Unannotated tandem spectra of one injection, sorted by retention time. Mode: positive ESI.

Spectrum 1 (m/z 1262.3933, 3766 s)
91.0580,94%
149.0449,22%
167.0554,74%
225.0428,61%
226.0432,11%
239.0947,44%
268.9779,15%
285.0093,92%
286.0096,19%
299.0614,100%
300.0618,26%
301.0594,12%
303.0198,17%
342.9965,15%
344.9751,19%
355.0696,25%
359.0280,76%
360.0285,23%
361.0261,11%
693.5617,28%
694.5656,13%
1260.8824,13%

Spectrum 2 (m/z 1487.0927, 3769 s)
113.0601,41%
115.0756,32%
117.0914,31%
133.0858,18%
167.0555,72%
184.0733,20%
223.0628,17%
225.0428,69%
239.0946,40%
285.0092,81%
286.0093,23%
287.0064,18%
299.0615,100%
300.0622,28%
301.0595,19%
344.9744,20%
355.0697,24%
359.0281,71%
360.0288,26%
361.0262,19%
531.2385,28%
591.2607,18%

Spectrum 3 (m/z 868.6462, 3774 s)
149.0235,18%
157.1224,23%
175.1330,47%
191.1430,89%
192.1465,11%
227.2005,15%
233.1749,18%
479.1800,19%
485.2334,20%
503.2429,15%
515.2437,30%
516.2460,9%
531.2390,100%
532.2424,29%
559.2344,47%
560.2363,14%
591.2601,33%
592.2636,13%
605.3208,30%
606.3249,14%
755.4247,18%
756.4271,12%

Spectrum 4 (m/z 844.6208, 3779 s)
175.1329,25%
184.0734,7%
191.1429,8%
221.0842,31%
225.0428,86%
226.0436,8%
227.0219,14%
233.1745,15%
239.0947,100%
240.0952,10%
247.2055,11%
281.0506,7%
285.0089,10%
295.1025,10%
299.0614,69%
300.0618,11%
307.2628,7%
355.0695,10%
359.0280,11%
563.3746,7%
621.4203,7%
737.4961,7%

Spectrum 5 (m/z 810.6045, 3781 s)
113.0600,15%
115.0757,79%
116.0788,5%
117.0913,100%
118.0947,7%
130.1590,7%
133.0860,11%
149.0234,12%
157.1223,32%
159.1376,6%
173.1174,5%
175.1329,58%
176.1364,6%
225.0428,6%
227.2001,7%
233.1746,23%
299.0613,7%
563.3752,6%
621.4180,5%
679.4568,5%
737.5004,6%
795.5408,5%

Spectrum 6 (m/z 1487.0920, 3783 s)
113.0601,35%
115.0756,23%
117.0912,26%
167.0555,78%
184.0733,21%
225.0429,74%
226.0428,18%
227.0219,17%
239.0948,40%
268.9775,19%
285.0092,81%
286.0096,24%
299.0615,100%
300.0620,35%
301.0586,15%
303.0203,17%
342.9951,14%
344.9738,20%
355.0695,22%
359.0281,71%
360.0285,26%
361.0279,17%

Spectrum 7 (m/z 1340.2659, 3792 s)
95.0861,8%
113.0601,6%
167.0555,14%
225.0428,12%
239.0946,9%
266.2841,15%
278.2841,60%
279.2636,15%
284.2946,7%
285.0090,15%
286.0097,5%
296.2946,100%
297.2981,18%
299.0615,18%
300.0617,7%
301.0588,6%
314.3051,34%
315.3087,6%
359.0281,11%
360.0285,6%
634.6131,13%
652.6237,11%

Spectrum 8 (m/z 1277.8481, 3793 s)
91.0581,22%
167.0555,17%
225.0428,18%
285.0095,28%
299.0615,31%
359.0281,24%
475.2111,14%
485.2335,15%
503.2442,37%
515.2438,30%
521.2582,20%
531.2389,100%
532.2424,35%
548.2414,18%
549.2490,68%
550.2537,29%
559.2338,52%
560.2372,18%
591.2600,74%
592.2631,27%
609.2700,87%
610.2733,31%

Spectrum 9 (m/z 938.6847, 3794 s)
133.0860,36%
149.0234,100%
149.0598,16%
157.1223,15%
167.0556,24%
175.1331,28%
225.0428,53%
239.0945,24%
278.2838,20%
285.0092,28%
296.2946,51%
299.0614,61%
300.0624,16%
307.2628,20%
314.3051,40%
355.0700,22%
359.0280,33%
418.9947,15%
440.4093,32%
441.4132,17%
549.5170,35%
680.6561,34%

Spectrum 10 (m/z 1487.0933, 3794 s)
113.0600,16%
149.0449,19%
167.0555,82%
168.0555,14%
225.0428,74%
226.0433,20%
227.0212,14%
239.0948,66%
240.0956,20%
268.9770,14%
285.0087,61%
286.0092,21%
287.0069,14%
299.0616,100%
300.0620,35%
301.0591,27%
303.0203,16%
344.9745,20%
355.0699,15%
359.0281,58%
360.0286,22%
361.0258,19%

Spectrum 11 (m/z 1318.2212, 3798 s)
93.0705,16%
95.0861,64%
105.0703,22%
109.1016,35%
113.0601,28%
119.0859,20%
123.1171,20%
131.0857,27%
133.1012,16%
145.1013,35%
159.1169,27%
167.0556,21%
173.1325,22%
225.0430,24%
257.2262,58%
274.2527,55%
278.2840,56%
279.2630,15%
296.2946,100%
297.2979,17%
299.0615,27%
314.3052,33%

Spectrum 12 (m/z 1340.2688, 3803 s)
95.0860,7%
97.1017,5%
109.1016,5%
121.1014,4%
167.0554,5%
225.0426,5%
266.2839,14%
278.2840,58%
279.2677,14%
279.2897,8%
284.2944,7%
285.0088,5%
296.2945,100%
297.2978,22%
299.0612,6%
314.3049,34%
315.3083,8%
359.0280,4%
634.6127,11%
635.6159,6%
652.6233,9%
653.6267,5%

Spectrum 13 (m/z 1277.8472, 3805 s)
299.0612,8%
475.2109,15%
485.2328,11%
503.2438,38%
504.2501,13%
515.2436,23%
521.2582,21%
531.2385,79%
532.2416,26%
536.2408,12%
548.2411,19%
549.2487,73%
550.2535,32%
559.2335,42%
560.2368,14%
563.2649,8%
577.2437,12%
591.2596,63%
592.2626,23%
608.2625,15%
609.2697,100%
610.2727,34%

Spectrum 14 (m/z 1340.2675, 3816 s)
95.0860,14%
109.1015,9%
167.0554,18%
225.0427,16%
239.0945,10%
264.2682,25%
266.2835,15%
278.2839,63%
279.2675,16%
279.2895,10%
282.2787,36%
285.0089,18%
296.2944,100%
297.2979,24%
299.0613,22%
300.0617,9%
300.2893,13%
314.3049,40%
315.3083,11%
359.0279,14%
634.6125,13%
652.6243,11%

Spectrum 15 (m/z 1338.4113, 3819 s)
95.0860,18%
167.0554,58%
225.0427,50%
239.0945,33%
264.2683,25%
278.2840,71%
279.2677,16%
282.2788,43%
285.0089,67%
286.0094,22%
287.0069,16%
296.2945,100%
297.2981,16%
299.0613,75%
300.0619,26%
300.2892,15%
301.0592,19%
314.3050,50%
355.0696,18%
359.0279,51%
360.0284,24%
361.0259,18%

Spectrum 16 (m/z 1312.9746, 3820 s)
91.0584,43%
95.0861,45%
97.0653,36%
99.0810,47%
101.0602,38%
105.0340,28%
109.1017,29%
113.0601,86%
115.0757,81%
117.0914,100%
133.0861,43%
167.0556,67%
184.0733,23%
225.0428,91%
239.0944,48%
285.0089,43%
296.2943,25%
299.0615,90%
300.0628,32%
301.0591,23%
327.0782,22%
359.0280,46%

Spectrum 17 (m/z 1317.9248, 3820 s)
91.0585,10%
95.0861,16%
97.1016,7%
101.0603,7%
105.0340,7%
109.1016,10%
113.0600,21%
123.1171,7%
133.0861,10%
149.0449,6%
167.0555,18%
225.0428,25%
239.0947,13%
278.2839,12%
282.2788,9%
285.0090,11%
296.2948,18%
299.0614,26%
314.3050,9%
359.0280,11%
453.2183,6%
1317.9210,100%

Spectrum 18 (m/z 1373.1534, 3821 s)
95.0861,17%
109.1016,14%
113.0600,13%
115.0756,11%
167.0555,22%
225.0427,24%
239.0946,11%
266.2841,13%
278.2840,81%
279.2635,19%
282.2790,15%
285.0091,27%
296.2946,100%
297.2983,15%
299.0615,33%
300.0620,11%
314.3050,63%
332.3158,12%
354.3728,29%
359.0282,21%
632.6343,13%
650.6446,21%

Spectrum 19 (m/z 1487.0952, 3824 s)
149.0448,22%
167.0554,95%
168.0555,18%
169.0516,14%
225.0428,81%
226.0431,25%
227.0213,14%
227.0406,18%
239.0947,80%
240.0952,27%
241.0919,21%
283.0287,13%
285.0085,54%
286.0091,21%
287.0067,17%
299.0614,100%
300.0619,44%
301.0591,37%
344.9734,20%
359.0280,47%
360.0286,24%
361.0258,22%

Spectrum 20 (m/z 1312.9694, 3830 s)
91.0584,39%
95.0861,38%
97.0653,25%
99.0810,35%
101.0602,45%
109.1016,27%
113.0600,69%
115.0757,59%
117.0912,68%
133.0861,43%
167.0554,60%
225.0428,100%
239.0944,52%
285.0089,45%
299.0613,92%
300.0621,24%
310.3095,59%
347.1768,33%
359.0281,40%
441.2918,29%
647.4581,46%
648.4615,46%

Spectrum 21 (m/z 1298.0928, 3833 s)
91.0581,11%
101.0602,4%
113.0601,5%
133.0861,3%
149.0448,3%
167.0555,10%
225.0429,12%
239.0947,6%
285.0092,12%
286.0098,4%
287.0071,3%
299.0616,15%
300.0622,5%
301.0595,3%
309.3263,21%
310.3098,100%
311.3133,20%
327.3367,8%
355.0699,4%
359.0281,9%
360.0286,4%
361.0261,3%

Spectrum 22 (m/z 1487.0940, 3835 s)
149.0448,20%
167.0555,87%
168.0556,16%
225.0428,82%
226.0432,21%
227.0217,14%
227.0408,15%
239.0948,72%
240.0953,21%
241.0918,17%
283.0288,14%
285.0087,60%
286.0091,21%
287.0067,17%
299.0615,100%
300.0619,40%
301.0591,33%
344.9737,19%
355.0696,14%
359.0281,54%
360.0286,24%
361.0258,22%

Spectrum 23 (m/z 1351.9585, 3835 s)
147.1168,21%
150.1124,5%
167.0554,17%
189.1637,8%
225.0428,14%
235.0517,6%
239.0947,8%
285.0092,18%
291.1141,22%
299.0613,23%
347.1767,44%
348.1801,8%
355.0695,6%
359.0282,15%
385.2287,11%
403.2396,6%
441.2914,49%
442.2946,13%
591.3959,13%
647.4581,100%
648.4614,43%
649.4644,6%

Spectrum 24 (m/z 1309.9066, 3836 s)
101.0602,5%
113.0601,5%
147.1168,18%
167.0556,7%
189.1638,8%
225.0428,12%
235.0517,5%
239.0945,5%
285.0090,6%
291.1142,20%
299.0614,11%
347.1767,38%
348.1802,7%
359.0281,5%
385.2287,9%
403.2395,5%
441.2914,47%
442.2948,12%
591.3962,12%
647.4584,100%
648.4615,43%
649.4644,6%

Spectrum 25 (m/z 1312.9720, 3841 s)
91.0585,14%
101.0602,24%
113.0601,19%
115.0757,20%
117.0913,26%
133.0861,20%
147.1168,30%
167.0554,28%
225.0428,48%
239.0947,23%
285.0089,19%
291.1142,30%
299.0614,43%
310.3096,40%
347.1767,53%
348.1801,21%
359.0277,18%
441.2914,56%
442.2948,35%
647.4583,100%
648.4616,97%
649.4646,32%

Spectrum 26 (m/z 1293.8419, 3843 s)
91.0580,20%
167.0553,22%
225.0426,30%
285.0091,31%
299.0612,38%
359.0279,25%
503.2437,59%
504.2472,21%
521.2542,36%
531.2386,31%
537.2494,42%
538.2563,100%
539.2599,32%
547.2330,19%
563.2649,34%
564.2682,16%
565.2438,76%
566.2476,29%
581.2753,15%
591.2598,15%
607.2535,22%
625.2647,21%

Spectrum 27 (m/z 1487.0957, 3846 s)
149.0447,18%
167.0554,77%
225.0427,85%
226.0430,20%
227.0213,15%
227.0406,13%
239.0947,61%
240.0954,18%
241.0920,13%
268.9767,13%
283.0291,14%
285.0088,64%
286.0091,20%
287.0068,15%
299.0613,100%
300.0618,36%
301.0590,25%
344.9741,17%
355.0694,18%
359.0279,55%
360.0282,22%
361.0260,18%

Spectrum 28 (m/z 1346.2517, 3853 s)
95.0165,21%
95.0861,44%
101.0602,37%
109.1016,23%
113.0601,25%
133.0860,33%
145.1012,20%
167.0555,67%
225.0428,98%
226.0431,20%
239.0948,57%
257.2261,31%
274.2527,33%
278.2840,51%
285.0090,45%
296.2946,81%
299.0614,100%
300.0620,28%
301.0594,20%
314.3049,29%
355.0697,19%
359.0282,45%

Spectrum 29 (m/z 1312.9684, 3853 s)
91.0583,28%
95.0164,23%
95.0861,25%
99.0809,23%
101.0601,52%
103.0758,17%
113.0600,33%
115.0757,31%
117.0913,42%
133.0860,38%
149.0448,18%
167.0555,58%
225.0428,100%
226.0430,18%
239.0946,40%
278.2838,18%
285.0086,38%
299.0614,88%
300.0621,24%
301.0590,16%
355.0697,19%
359.0282,36%

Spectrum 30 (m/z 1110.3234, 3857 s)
167.0555,39%
221.0844,19%
223.0635,19%
225.0429,78%
226.0432,15%
227.0219,15%
239.0948,60%
240.0955,14%
268.9778,10%
281.0505,10%
285.0093,63%
286.0096,16%
299.0616,100%
300.0620,28%
301.0592,15%
344.9753,20%
355.0698,34%
356.0702,12%
359.0282,75%
360.0285,26%
361.0260,15%
418.9950,13%

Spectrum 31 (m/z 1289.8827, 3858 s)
89.0603,29%
91.0581,15%
95.0165,7%
101.0602,14%
113.0600,10%
133.0860,11%
167.0555,19%
225.0428,33%
226.0431,6%
227.0219,6%
239.0947,14%
285.0091,16%
299.0615,30%
300.0620,8%
355.0696,7%
359.0281,15%
459.2173,7%
533.2545,77%
534.2576,27%
592.2679,35%
593.2749,100%
594.2784,34%

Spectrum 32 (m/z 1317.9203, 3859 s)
91.0581,16%
101.0602,16%
113.0600,11%
133.0860,12%
149.0448,10%
167.0554,29%
225.0428,41%
239.0947,25%
285.0089,23%
294.2789,10%
299.0614,45%
300.0618,10%
344.9751,8%
355.0695,8%
359.0280,22%
533.2544,79%
534.2576,25%
592.2678,37%
593.2748,100%
594.2784,35%
634.6129,11%
1317.9205,40%

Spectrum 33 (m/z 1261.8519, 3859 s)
167.0554,2%
225.0426,2%
239.0945,2%
285.0090,2%
299.0616,3%
359.0277,1%
459.2173,6%
460.2229,4%
461.2308,3%
492.2517,3%
519.2390,3%
520.2430,2%
532.2475,2%
533.2544,76%
534.2575,27%
535.2607,3%
561.2482,2%
565.2828,2%
592.2678,34%
593.2748,100%
594.2782,34%
595.2812,4%

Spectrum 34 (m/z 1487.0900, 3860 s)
149.0447,18%
150.1124,14%
167.0553,77%
225.0426,75%
226.0429,18%
227.0215,14%
239.0946,53%
240.0952,14%
268.9771,18%
285.0088,85%
286.0092,24%
287.0067,16%
299.0612,100%
300.0616,34%
301.0589,23%
344.9740,19%
355.0693,22%
359.0277,65%
360.0281,26%
361.0258,18%
533.2542,20%
593.2745,29%

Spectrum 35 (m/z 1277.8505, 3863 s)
91.0579,82%
149.0448,25%
167.0554,70%
225.0427,37%
239.0947,23%
268.9774,17%
285.0093,100%
286.0095,28%
287.0068,17%
299.0614,75%
300.0618,23%
301.0591,13%
342.9960,15%
344.9738,14%
355.0696,25%
359.0280,81%
360.0284,30%
361.0258,20%
549.2491,43%
550.2551,40%
609.2698,64%
610.2729,24%

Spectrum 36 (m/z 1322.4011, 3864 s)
101.0602,20%
113.0600,13%
133.0860,15%
149.0449,24%
167.0555,69%
223.0634,14%
225.0428,80%
226.0432,17%
227.0218,14%
239.0947,46%
285.0091,66%
286.0096,15%
299.0614,100%
300.0620,26%
301.0591,16%
344.9752,18%
355.0697,24%
359.0280,60%
360.0284,19%
418.9948,12%
533.2542,16%
593.2744,20%

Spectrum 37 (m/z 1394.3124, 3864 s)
101.0602,16%
116.1437,59%
133.0861,12%
149.0449,25%
167.0555,80%
221.0841,13%
225.0429,78%
226.0432,13%
227.0220,14%
239.0949,61%
283.0298,12%
285.0092,53%
296.2948,15%
299.0616,100%
300.0621,24%
344.9757,26%
355.0698,15%
359.0282,52%
360.0287,14%
418.9951,22%
533.2548,16%
593.2753,20%

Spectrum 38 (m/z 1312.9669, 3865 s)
91.0583,31%
95.0164,18%
95.0861,17%
99.0810,15%
101.0602,38%
113.0600,29%
115.0757,23%
117.0914,26%
133.0860,32%
149.0448,22%
167.0555,62%
225.0428,100%
226.0432,20%
227.0218,18%
239.0948,53%
285.0091,44%
299.0615,88%
300.0622,26%
301.0595,14%
355.0696,19%
359.0283,38%
593.2753,14%

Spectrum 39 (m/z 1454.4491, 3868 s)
101.0602,16%
113.0600,14%
133.0860,14%
149.0448,25%
167.0554,67%
191.1429,31%
221.0841,13%
223.0635,22%
225.0428,100%
226.0431,19%
227.0219,19%
239.0947,54%
285.0091,57%
286.0092,14%
299.0614,98%
300.0620,25%
301.0591,15%
344.9751,19%
355.0695,20%
359.0280,56%
360.0285,17%
418.9951,14%

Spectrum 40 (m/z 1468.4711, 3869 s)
149.0448,16%
167.0554,45%
191.1429,17%
221.0841,9%
225.0428,45%
227.0219,9%
239.0947,37%
268.9775,8%
283.0296,8%
285.0091,35%
299.0614,59%
300.0618,13%
344.9754,16%
355.0696,10%
359.0280,34%
360.0286,8%
418.9946,14%
533.2544,84%
534.2576,29%
592.2675,36%
593.2747,100%
594.2782,34%

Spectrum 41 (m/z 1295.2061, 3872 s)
91.0581,15%
149.0449,12%
167.0554,22%
225.0428,25%
239.0946,10%
266.2838,15%
278.2839,58%
279.2676,13%
285.0092,50%
286.0094,16%
287.0068,11%
296.2945,100%
297.2978,23%
299.0613,42%
300.0617,13%
301.0589,9%
314.3048,32%
355.0695,14%
359.0279,30%
360.0277,13%
361.0259,9%
662.6447,9%

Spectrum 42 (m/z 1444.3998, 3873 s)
113.0600,15%
133.0861,13%
149.0448,23%
167.0554,66%
225.0428,72%
226.0431,17%
227.0219,14%
239.0948,37%
268.9773,19%
285.0092,90%
286.0095,26%
287.0070,18%
299.0614,100%
300.0619,30%
301.0592,18%
303.0202,13%
342.9958,14%
344.9738,16%
355.0696,26%
359.0281,67%
360.0284,25%
361.0261,18%

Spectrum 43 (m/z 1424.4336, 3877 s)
113.0601,10%
149.0449,22%
167.0555,66%
221.0842,11%
225.0428,69%
227.0220,15%
239.0949,51%
268.9779,15%
283.0298,13%
285.0094,79%
286.0095,10%
296.2948,10%
299.0615,100%
300.0619,17%
303.0200,12%
312.3256,11%
342.9968,13%
344.9756,19%
355.0697,25%
359.0281,77%
360.0285,12%
418.9944,11%

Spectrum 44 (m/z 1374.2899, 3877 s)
95.0861,41%
149.0449,25%
167.0555,76%
225.0428,75%
226.0430,23%
239.0948,31%
257.2261,37%
274.2527,34%
276.2684,25%
278.2841,47%
285.0089,100%
286.0093,52%
287.0068,65%
296.2946,85%
299.0615,100%
300.0620,49%
301.0592,52%
314.3051,28%
359.0280,59%
360.0286,37%
361.0261,51%
362.0263,22%

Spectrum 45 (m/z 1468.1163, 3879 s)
116.1436,5%
149.0448,5%
167.0554,14%
225.0427,13%
239.0947,11%
285.0090,10%
299.0613,18%
300.0619,4%
344.9753,4%
359.0280,10%
418.9948,3%
459.2172,9%
460.2229,6%
461.2303,4%
519.2380,4%
533.2545,89%
534.2574,36%
535.2609,6%
592.2679,42%
593.2745,100%
594.2778,40%
595.2811,7%

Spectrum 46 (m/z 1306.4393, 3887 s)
91.0580,12%
116.1436,8%
122.0814,4%
149.0449,10%
167.0554,29%
221.0842,5%
223.0637,62%
224.0643,13%
225.0426,100%
226.0430,20%
227.0216,18%
227.0406,8%
239.0947,21%
285.0091,20%
286.0094,6%
299.0614,43%
300.0618,13%
301.0591,7%
344.9753,8%
355.0695,6%
359.0280,19%
360.0285,7%

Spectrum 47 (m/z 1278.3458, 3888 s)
91.0579,47%
149.0448,30%
167.0554,78%
168.0555,9%
221.0842,24%
225.0428,70%
226.0430,14%
227.0217,11%
239.0947,78%
240.0954,17%
281.0503,10%
285.0091,54%
286.0093,14%
299.0614,100%
300.0618,28%
301.0590,15%
344.9753,23%
355.0695,14%
359.0279,50%
360.0283,17%
361.0258,10%
418.9945,11%

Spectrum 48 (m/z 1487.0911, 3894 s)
149.0448,24%
167.0555,87%
168.0557,15%
225.0428,79%
226.0432,23%
227.0215,14%
227.0409,15%
239.0948,71%
240.0955,24%
241.0920,16%
285.0089,67%
286.0092,25%
287.0068,18%
299.0615,100%
300.0621,40%
301.0591,31%
342.9959,13%
344.9737,18%
355.0695,17%
359.0282,53%
360.0287,24%
361.0259,22%

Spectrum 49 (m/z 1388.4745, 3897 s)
130.1592,100%
149.0449,9%
167.0555,31%
177.0397,7%
225.0428,29%
226.0433,7%
227.0410,6%
239.0953,20%
240.0960,7%
241.0923,6%
285.0089,21%
286.0092,8%
287.0070,7%
299.0616,36%
300.0621,14%
301.0591,13%
344.9743,7%
355.0699,8%
359.0281,18%
360.0286,9%
361.0260,8%
418.9947,7%

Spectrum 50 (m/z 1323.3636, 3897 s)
149.0449,33%
167.0555,94%
168.0556,16%
221.0842,16%
223.0634,22%
225.0427,90%
226.0431,26%
227.0406,19%
239.0948,61%
240.0954,20%
285.0088,63%
286.0093,23%
287.0070,18%
299.0616,100%
300.0620,41%
301.0592,33%
344.9743,23%
355.0697,16%
359.0281,53%
360.0286,25%
361.0262,22%
418.9945,18%

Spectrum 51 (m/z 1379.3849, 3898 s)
116.1437,10%
149.0449,28%
167.0554,67%
221.0842,15%
223.0635,19%
225.0428,89%
226.0433,15%
227.0220,15%
239.0948,72%
240.0954,12%
281.0503,10%
283.0292,9%
285.0093,58%
286.0093,12%
299.0615,100%
300.0619,23%
301.0591,9%
344.9755,20%
355.0698,18%
359.0282,53%
360.0286,13%
418.9946,11%

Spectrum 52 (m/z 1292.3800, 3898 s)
91.0580,62%
113.0601,19%
149.0449,22%
167.0555,65%
223.0634,13%
225.0429,62%
226.0434,11%
227.0220,12%
239.0948,35%
268.9775,17%
283.0289,10%
285.0093,100%
286.0095,18%
299.0615,97%
300.0619,22%
301.0591,10%
303.0204,11%
342.9965,14%
344.9753,16%
355.0697,30%
359.0281,71%
360.0286,18%

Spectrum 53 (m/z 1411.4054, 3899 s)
149.0449,41%
167.0555,75%
221.0842,17%
225.0429,80%
226.0434,19%
227.0220,12%
239.0948,75%
240.0954,21%
241.0919,12%
268.9770,12%
283.0287,11%
285.0091,66%
286.0096,19%
287.0071,14%
299.0616,100%
300.0623,34%
301.0593,24%
344.9751,23%
355.0699,15%
359.0283,55%
360.0288,22%
361.0262,17%

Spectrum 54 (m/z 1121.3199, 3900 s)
167.0556,41%
221.0843,14%
225.0430,56%
227.0219,13%
239.0949,45%
268.9777,20%
281.0507,12%
285.0094,98%
286.0097,25%
287.0071,17%
299.0616,100%
300.0622,28%
301.0594,16%
303.0203,12%
342.9957,14%
344.9750,19%
355.0700,55%
356.0705,20%
357.0681,12%
359.0283,98%
360.0286,31%
361.0261,23%

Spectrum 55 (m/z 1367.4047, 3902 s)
149.0449,18%
167.0555,66%
223.0635,11%
225.0428,53%
226.0431,9%
227.0220,12%
239.0949,28%
268.9779,20%
283.0298,11%
285.0094,100%
286.0096,23%
287.0074,11%
299.0615,96%
300.0621,23%
301.0593,11%
303.0200,14%
342.9965,16%
344.9752,16%
355.0699,27%
359.0282,72%
360.0288,20%
361.0261,11%

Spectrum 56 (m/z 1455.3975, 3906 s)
149.0448,27%
167.0554,74%
177.0397,17%
221.0841,16%
223.0633,17%
225.0427,87%
226.0432,18%
227.0217,16%
237.0793,12%
239.0948,67%
240.0955,15%
285.0090,53%
286.0096,15%
299.0614,100%
300.0620,31%
301.0592,18%
344.9751,20%
355.0697,17%
359.0280,52%
360.0284,19%
361.0262,12%
418.9947,15%

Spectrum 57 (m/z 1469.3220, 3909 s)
149.0448,30%
167.0554,76%
221.0842,19%
223.0635,25%
225.0427,100%
226.0430,22%
227.0217,19%
227.0407,10%
239.0947,68%
240.0954,14%
283.0290,12%
285.0091,53%
286.0094,13%
299.0614,94%
300.0619,26%
301.0591,14%
342.9961,11%
344.9753,24%
355.0695,12%
359.0280,49%
360.0284,16%
418.9947,18%

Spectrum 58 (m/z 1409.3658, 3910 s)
149.0448,41%
167.0554,70%
221.0841,19%
225.0427,81%
226.0431,14%
227.0218,14%
239.0947,82%
240.0954,18%
268.9773,10%
281.0502,10%
283.0292,14%
285.0089,50%
286.0095,14%
299.0613,100%
300.0619,27%
301.0591,13%
342.9960,9%
344.9751,23%
355.0694,12%
359.0280,45%
360.0286,14%
418.9946,10%

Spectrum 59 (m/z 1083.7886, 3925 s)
149.0449,23%
167.0555,40%
175.1330,13%
223.0635,16%
225.0428,49%
237.0793,18%
239.0950,33%
268.9774,20%
285.0093,100%
286.0095,25%
287.0074,16%
299.0615,86%
300.0619,25%
301.0590,14%
303.0198,15%
342.9958,14%
344.9747,17%
355.0697,55%
356.0703,20%
359.0280,94%
360.0285,34%
361.0261,21%

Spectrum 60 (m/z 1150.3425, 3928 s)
167.0555,39%
175.1328,17%
223.0634,17%
225.0428,57%
227.0214,13%
239.0948,37%
268.9774,22%
285.0092,100%
286.0096,25%
287.0070,17%
299.0613,97%
300.0618,28%
301.0591,18%
303.0201,12%
342.9956,13%
344.9746,21%
355.0695,56%
356.0704,21%
359.0279,99%
360.0284,32%
361.0258,23%
418.9947,15%

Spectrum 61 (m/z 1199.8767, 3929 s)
167.0555,29%
221.0843,10%
225.0429,37%
227.0218,8%
239.0949,33%
266.9986,6%
268.9780,15%
281.0506,8%
283.0299,8%
285.0095,76%
286.0096,12%
299.0615,80%
300.0620,13%
303.0199,13%
341.0167,8%
342.9966,14%
344.9758,18%
355.0699,44%
356.0704,10%
359.0281,100%
360.0284,20%
418.9951,8%

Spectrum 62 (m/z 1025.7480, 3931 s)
149.0448,25%
157.1223,17%
167.0555,52%
175.1329,32%
223.0635,44%
225.0426,80%
226.0433,19%
227.0213,15%
239.0950,41%
285.0092,66%
286.0097,17%
297.2575,14%
299.0614,100%
300.0619,32%
301.0595,19%
344.9746,20%
355.0696,39%
356.0700,16%
359.0281,73%
360.0287,26%
361.0262,20%
418.9945,23%

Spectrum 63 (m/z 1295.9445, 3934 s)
91.0580,88%
115.0757,27%
117.0913,26%
149.0448,27%
167.0554,87%
225.0428,68%
226.0430,15%
239.0948,51%
268.9775,19%
285.0092,100%
286.0096,24%
287.0070,14%
299.0614,97%
300.0620,25%
301.0594,17%
303.0200,17%
342.9962,16%
344.9747,17%
355.0697,31%
359.0281,77%
360.0284,23%
361.0262,14%

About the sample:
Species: Theonella swinhoei
Mass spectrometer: Q Exactive
Strain: yellow chemotype
Project: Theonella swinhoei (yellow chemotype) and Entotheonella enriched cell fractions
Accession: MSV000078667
